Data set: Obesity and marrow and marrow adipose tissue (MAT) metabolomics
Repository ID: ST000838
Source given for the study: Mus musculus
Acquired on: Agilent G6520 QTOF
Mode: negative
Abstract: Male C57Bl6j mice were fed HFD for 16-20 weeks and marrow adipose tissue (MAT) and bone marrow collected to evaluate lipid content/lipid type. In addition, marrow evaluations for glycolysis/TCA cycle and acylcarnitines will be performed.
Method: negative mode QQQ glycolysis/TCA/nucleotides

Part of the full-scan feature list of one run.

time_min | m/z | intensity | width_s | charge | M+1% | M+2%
1.23 | 622.328 | 2.6e3 | 22 | - | - | -
1.25 | 586.350 | 2.7e3 | 17 | 1 | 26 | -
1.52 | 583.264 | 2.2e3 | 7 | 1 | 35 | -
1.52 | 417.325 | 1.8e3 | 5 | - | - | -
1.52 | 731.338 | 1.8e3 | 5 | - | - | -
1.53 | 691.311 | 2.4e3 | 4 | - | - | -
1.53 | 469.195 | 2.1e3 | 10 | - | - | -
1.53 | 659.304 | 1.9e3 | 7 | - | - | -
1.53 | 641.298 | 1.7e3 | 9 | - | - | -
1.53 | 675.310 | 1.7e3 | 6 | - | - | -
1.55 | 601.273 | 2.4e3 | 8 | 1 | 32 | 62
1.55 | 597.274 | 2.0e3 | 6 | - | - | -
1.58 | 727.355 | 1.8e3 | 8 | - | - | -
1.60 | 249.037 | 1.3e4 | 11 | - | - | -
1.62 | 325.023 | 1.0e4 | 11 | - | - | -
1.62 | 327.022 | 5.1e3 | 8 | 1 | 17 | -
1.62 | 253.021 | 1.8e3 | 13 | - | - | -
1.63 | 345.093 | 9.3e3 | 9 | 1 | 19 | 42
1.63 | 339.038 | 4.8e3 | 10 | 1 | 24 | 45
1.63 | 486.253 | 3.3e3 | 12 | - | - | -
1.63 | 502.256 | 3.2e3 | 13 | - | - | -
1.63 | 316.066 | 3.0e3 | 9 | - | - | -
1.63 | 329.097 | 2.5e3 | 10 | - | - | -
1.63 | 304.067 | 2.3e3 | 14 | - | - | -
1.63 | 528.278 | 2.1e3 | 7 | - | - | -
1.63 | 516.276 | 2.1e3 | 9 | - | - | -
1.63 | 661.369 | 1.9e3 | 5 | - | - | -
1.63 | 500.251 | 1.7e3 | 11 | - | - | -
1.63 | 689.350 | 1.7e3 | 4 | - | - | -
1.65 | 274.055 | 6.9e3 | 11 | 1 | 19 | 37
1.65 | 388.137 | 4.0e3 | 9 | - | - | -
1.65 | 515.282 | 3.5e3 | 7 | - | - | -
1.65 | 288.071 | 2.6e3 | 10 | - | - | -
1.65 | 673.338 | 2.2e3 | 5 | - | - | -
1.65 | 390.135 | 2.0e3 | 8 | - | - | -
1.67 | 489.280 | 5.4e3 | 9 | - | - | -
1.67 | 470.256 | 5.0e3 | 36 | - | - | -
1.67 | 248.046 | 3.6e3 | 13 | - | - | -
1.67 | 331.108 | 3.3e3 | 8 | - | - | -
1.67 | 389.127 | 2.7e3 | 5 | - | - | -
1.67 | 317.096 | 2.2e3 | 10 | - | - | -
1.67 | 530.299 | 2.1e3 | 15 | - | - | -
1.67 | 292.895 | 2.1e3 | 11 | - | - | -
1.67 | 132.870 | 1.9e3 | 17 | - | - | -
1.67 | 446.239 | 1.8e3 | 9 | - | - | -
1.67 | 519.275 | 1.7e3 | 6 | - | - | -
1.68 | 461.271 | 6.7e3 | 12 | 1 | 31 | -
1.68 | 472.250 | 3.3e3 | 21 | - | - | -
1.68 | 445.227 | 2.2e3 | 9 | - | - | -
1.68 | 504.284 | 2.1e3 | 10 | - | - | -
1.68 | 250.985 | 2.1e3 | 13 | - | - | -
1.68 | 474.249 | 2.0e3 | 13 | - | - | -
1.71 | 699.341 | 4.8e3 | 18 | - | - | -
1.71 | 697.347 | 3.8e3 | 25 | 1 | 43 | -
1.71 | 683.333 | 3.1e3 | 24 | - | - | -
1.71 | 537.256 | 2.6e3 | 7 | - | - | -
1.71 | 717.347 | 2.5e3 | 3 | - | - | -
1.71 | 755.375 | 2.5e3 | 24 | 1 | 49 | -
1.71 | 661.344 | 2.3e3 | 4 | - | - | -
1.71 | 753.379 | 2.3e3 | 28 | - | - | -
1.71 | 743.358 | 2.2e3 | 4 | - | - | -
1.71 | 739.364 | 2.2e3 | 21 | 1 | 40 | -
1.71 | 709.353 | 1.9e3 | 6 | - | - | -
1.71 | 651.317 | 1.9e3 | 6 | - | - | -
1.71 | 723.354 | 1.7e3 | 11 | - | - | -
1.71 | 728.362 | 1.7e3 | 25 | - | - | -
1.73 | 673.325 | 3.9e3 | 6 | - | - | -
1.73 | 160.844 | 3.7e3 | 14 | - | - | -
1.73 | 525.245 | 3.4e3 | 8 | - | - | -
1.73 | 162.841 | 3.3e3 | 16 | - | - | -
1.73 | 663.349 | 2.6e3 | 13 | 1 | 52 | -
1.73 | 505.271 | 2.5e3 | 10 | - | - | -
1.73 | 491.261 | 2.4e3 | 10 | - | - | -
1.73 | 561.270 | 2.0e3 | 4 | - | - | -
1.73 | 681.347 | 1.8e3 | 12 | 1 | 68 | -
1.73 | 407.282 | 1.7e3 | 14 | - | - | -
1.75 | 488.279 | 3.6e3 | 21 | - | - | -
1.80 | 409.170 | 2.7e3 | 10 | - | - | -
1.80 | 490.280 | 1.9e3 | 8 | - | - | -
1.81 | 497.220 | 5.5e3 | 31 | - | - | -
1.81 | 513.292 | 4.0e3 | 14 | - | - | -
1.81 | 685.326 | 3.1e3 | 17 | 1 | 36 | -
1.81 | 423.180 | 3.0e3 | 31 | - | - | -
1.81 | 789.373 | 2.7e3 | 23 | - | - | -
1.81 | 602.279 | 2.3e3 | 23 | - | - | -
1.81 | 598.281 | 1.8e3 | 8 | - | - | -
1.83 | 469.201 | 6.5e3 | 23 | - | - | -
1.83 | 613.280 | 5.8e3 | 29 | - | - | -
1.83 | 455.186 | 5.6e3 | 34 | 1 | 29 | -
1.83 | 511.235 | 4.5e3 | 22 | - | - | -
1.83 | 515.249 | 4.4e3 | 5 | - | - | -
1.83 | 643.305 | 4.1e3 | 16 | 1 | 42 | 76
1.83 | 729.350 | 4.0e3 | 21 | - | - | -
1.83 | 445.204 | 3.8e3 | 13 | - | - | -
1.83 | 611.288 | 3.6e3 | 32 | 1 | 37 | -
1.83 | 745.350 | 3.6e3 | 21 | 1 | 41 | -
1.83 | 429.188 | 3.4e3 | 8 | - | - | -
1.83 | 589.269 | 3.3e3 | 18 | 1 | 29 | -
1.83 | 465.219 | 2.8e3 | 25 | - | - | -
1.83 | 693.323 | 2.7e3 | 16 | 1 | 45 | -
